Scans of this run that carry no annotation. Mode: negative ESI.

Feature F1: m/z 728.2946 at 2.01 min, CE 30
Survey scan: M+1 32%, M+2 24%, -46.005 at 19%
555.2804 ... 100
279.2335 ... 4

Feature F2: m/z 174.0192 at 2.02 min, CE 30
114.9358 ... 100
81.9535 ... 58
61.9885 ... 38
137.9450 ... 14
79.9575 ... 9
82.9629 ... 4

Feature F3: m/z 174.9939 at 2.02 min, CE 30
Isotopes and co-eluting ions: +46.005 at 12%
138.9346 ... 100
61.9885 ... 73
100.9363 ... 62
156.9428 ... 58
59.0148 ... 53
115.9336 ... 25
58.9973 ... 24

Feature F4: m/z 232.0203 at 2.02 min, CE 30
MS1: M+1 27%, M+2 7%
79.9569 ... 100
59.0146 ... 20
172.0038 ... 6
157.9899 ... 5
156.9828 ... 4

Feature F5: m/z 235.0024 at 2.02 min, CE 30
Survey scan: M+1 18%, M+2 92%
61.9894 ... 100
157.9871 ... 3

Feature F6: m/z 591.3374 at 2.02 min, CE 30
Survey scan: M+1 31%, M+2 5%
564.3297 ... 100
591.3367 ... 68
532.2861 ... 9
514.2989 ... 8
393.2480 ... 3

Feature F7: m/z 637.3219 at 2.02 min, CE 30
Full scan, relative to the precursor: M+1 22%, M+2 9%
464.3116 ... 100
555.2843 ... 13
464.3445 ... 8
196.0357 ... 3

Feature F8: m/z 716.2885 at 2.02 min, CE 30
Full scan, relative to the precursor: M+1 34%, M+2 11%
188.0002 ... 100
716.2789 ... 85
190.0163 ... 63
89.0234 ... 17
209.9806 ... 13
658.4824 ... 12
80.9683 ... 8

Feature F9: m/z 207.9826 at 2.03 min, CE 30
157.9895 ... 100
79.9549 ... 17
94.0295 ... 14
122.9758 ... 5
123.0273 ... 4
45.9926 ... 2
96.0236 ... 2

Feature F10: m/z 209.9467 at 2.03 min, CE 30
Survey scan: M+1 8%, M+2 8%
61.9889 ... 100
157.9892 ... 46
159.9874 ... 10
78.9587 ... 9
59.0108 ... 8
94.0299 ... 6

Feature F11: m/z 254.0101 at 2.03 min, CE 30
61.9888 ... 100
85.0260 ... 5
79.9569 ... 5

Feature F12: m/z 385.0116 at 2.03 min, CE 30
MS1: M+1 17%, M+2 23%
157.9926 ... 100
172.0066 ... 58
354.9508 ... 37
188.0042 ... 30
59.0149 ... 29
354.9636 ... 25
212.0036 ... 19
79.9592 ... 16
211.9950 ... 6
61.9882 ... 3
41.0033 ... 3

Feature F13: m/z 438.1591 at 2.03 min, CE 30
265.1463 ... 100

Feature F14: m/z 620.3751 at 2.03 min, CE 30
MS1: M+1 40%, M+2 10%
546.3422 ... 100
327.2356 ... 43
546.2973 ... 26
218.1051 ... 18
620.3707 ... 14
283.2461 ... 12
501.2865 ... 12
593.3420 ... 10
327.2180 ... 9
201.1506 ... 5
59.0129 ... 3
146.0824 ... 2

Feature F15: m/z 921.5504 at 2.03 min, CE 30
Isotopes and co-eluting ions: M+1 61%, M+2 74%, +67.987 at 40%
921.5477 ... 100
748.5242 ... 15
903.5231 ... 13
903.5475 ... 6
748.5009 ... 3
903.5788 ... 2
327.2367 ... 1

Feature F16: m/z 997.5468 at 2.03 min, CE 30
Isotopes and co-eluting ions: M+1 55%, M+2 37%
997.5511 ... 100
937.5881 ... 5
61.9887 ... 1

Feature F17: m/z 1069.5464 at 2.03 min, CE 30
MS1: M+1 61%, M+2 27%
1069.5559 ... 100
997.5477 ... 1
997.5157 ... 1

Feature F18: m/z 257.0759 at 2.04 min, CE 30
79.9579 ... 100
238.9506 ... 38
42.0023 ... 27
79.9663 ... 15
61.9909 ... 13

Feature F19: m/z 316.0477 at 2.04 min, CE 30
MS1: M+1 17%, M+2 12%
172.0059 ... 100
79.9592 ... 73
157.9906 ... 35
242.0073 ... 11
298.0392 ... 11
238.0220 ... 10
61.9887 ... 9
158.0006 ... 8
256.2339 ... 5
59.0137 ... 4
242.0179 ... 3

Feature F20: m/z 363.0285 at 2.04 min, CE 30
172.0065 ... 100
190.0145 ... 49
79.9597 ... 40
157.9930 ... 18
109.0620 ... 8
96.9589 ... 6

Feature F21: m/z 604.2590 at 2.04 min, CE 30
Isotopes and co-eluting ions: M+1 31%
61.9898 ... 100
253.0892 ... 45

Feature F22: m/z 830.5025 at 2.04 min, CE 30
756.5814 ... 100
657.4964 ... 61
780.5927 ... 27
768.5836 ... 15
753.5616 ... 6
780.5592 ... 5
709.4941 ... 5
720.3604 ... 4
709.5182 ... 4
754.5466 ... 3
754.5889 ... 3
61.9887 ... 3
812.5392 ... 3
812.6003 ... 3
710.5266 ... 3

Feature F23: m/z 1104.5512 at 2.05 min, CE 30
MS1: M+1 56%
931.5402 ... 100
1104.5477 ... 39
655.3330 ... 33
655.3101 ... 10
174.0196 ... 9
756.5909 ... 8
657.5086 ... 7
830.6040 ... 4

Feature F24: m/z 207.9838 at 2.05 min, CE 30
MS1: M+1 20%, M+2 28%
157.9933 ... 100
94.0325 ... 19
79.9573 ... 15
59.0151 ... 6

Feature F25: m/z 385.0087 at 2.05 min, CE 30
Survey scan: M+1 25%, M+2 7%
157.9879 ... 100
172.0076 ... 78
211.9989 ... 62
79.9573 ... 51
80.9666 ... 42
190.0135 ... 31
354.9590 ... 31
188.0013 ... 28
174.0219 ... 27
59.0140 ... 16
120.9458 ... 13
158.9967 ... 10

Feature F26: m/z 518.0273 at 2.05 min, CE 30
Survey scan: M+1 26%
345.0189 ... 100
265.0634 ... 13
436.2847 ... 11
172.0055 ... 9
436.2729 ... 4
345.1287 ... 4
157.9879 ... 2

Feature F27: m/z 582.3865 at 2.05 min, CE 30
508.3255 ... 100
481.3242 ... 63
283.2643 ... 60
508.3444 ... 57
481.3055 ... 32
305.2484 ... 30
409.2256 ... 13
172.0078 ... 12
61.9895 ... 11
522.2485 ... 10
305.2377 ... 7
224.0714 ... 6
83.0140 ... 4

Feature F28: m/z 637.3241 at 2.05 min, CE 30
464.3095 ... 100
555.2836 ... 6

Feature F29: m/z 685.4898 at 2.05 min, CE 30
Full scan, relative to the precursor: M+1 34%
685.4899 ... 100
578.2360 ... 3
464.2973 ... 2
482.4238 ... 1
683.3432 ... 1
168.0097 ... 1
61.9895 ... 1
578.2526 ... 1

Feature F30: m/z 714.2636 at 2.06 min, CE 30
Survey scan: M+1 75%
714.2541 ... 100
714.2739 ... 81
188.0038 ... 56
685.4541 ... 28
190.0127 ... 25
509.4442 ... 24
345.0198 ... 20
305.1785 ... 19
253.0932 ... 17
511.4622 ... 16
80.9645 ... 16
157.9870 ... 13
541.2808 ... 12
80.9576 ... 10
541.2507 ... 8

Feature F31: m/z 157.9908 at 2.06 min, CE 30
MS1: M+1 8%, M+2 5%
94.0305 ... 100
79.9591 ... 77
157.9942 ... 54
61.9902 ... 21
130.0720 ... 11
66.0373 ... 11
59.0173 ... 4

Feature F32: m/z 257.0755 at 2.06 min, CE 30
79.9575 ... 100
172.0103 ... 86
124.0387 ... 66
111.0163 ... 10
41.9982 ... 9
40.0192 ... 6

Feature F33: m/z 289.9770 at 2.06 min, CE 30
116.9278 ... 100
136.9184 ... 16
61.9890 ... 8
110.0350 ... 8

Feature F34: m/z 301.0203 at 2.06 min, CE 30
174.9957 ... 100
132.9815 ... 65
248.9644 ... 45
121.0314 ... 42
61.9860 ... 22
97.0328 ... 19
79.9587 ... 17
59.0110 ... 11
129.0545 ... 11
77.0402 ... 8

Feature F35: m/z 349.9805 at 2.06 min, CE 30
172.0037 ... 100
265.1442 ... 78
217.0287 ... 35
61.9909 ... 35
176.9688 ... 21

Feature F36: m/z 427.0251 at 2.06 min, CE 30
157.9929 ... 100
345.0348 ... 99
172.0057 ... 87
59.0144 ... 61
61.9886 ... 47

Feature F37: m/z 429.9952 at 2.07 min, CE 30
172.0069 ... 100
61.9893 ... 87
329.9724 ... 41
157.9896 ... 39
256.9790 ... 27
189.0262 ... 23
345.0218 ... 21
214.0722 ... 8

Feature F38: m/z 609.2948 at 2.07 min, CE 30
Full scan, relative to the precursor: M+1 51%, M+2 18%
436.2825 ... 100
533.1690 ... 59
253.0764 ... 14
434.8783 ... 10
565.2186 ... 2
436.2313 ... 2

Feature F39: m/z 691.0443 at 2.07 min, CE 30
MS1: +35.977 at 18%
345.0212 ... 100
436.2797 ... 30
436.3295 ... 24
172.0140 ... 7

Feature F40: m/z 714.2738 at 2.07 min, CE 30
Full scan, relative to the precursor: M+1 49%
190.0168 ... 100
289.1918 ... 69
714.2687 ... 54
188.0019 ... 50
345.0186 ... 45
188.0108 ... 33

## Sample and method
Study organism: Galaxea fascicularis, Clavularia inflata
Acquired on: ABI Sciex 6600 TripleTOF
Preparation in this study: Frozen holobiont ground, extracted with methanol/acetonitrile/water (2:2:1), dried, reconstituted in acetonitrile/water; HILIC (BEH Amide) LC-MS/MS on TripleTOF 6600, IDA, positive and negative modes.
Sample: method: HILIC, negative mode; treatment: heat stress (33 °C); time: 72 h; material: whole coral holobiont; chromatography: HILIC; ACQUITY UPLC BEH Amide (100 x 2.1mm,1.7um)
Dataset: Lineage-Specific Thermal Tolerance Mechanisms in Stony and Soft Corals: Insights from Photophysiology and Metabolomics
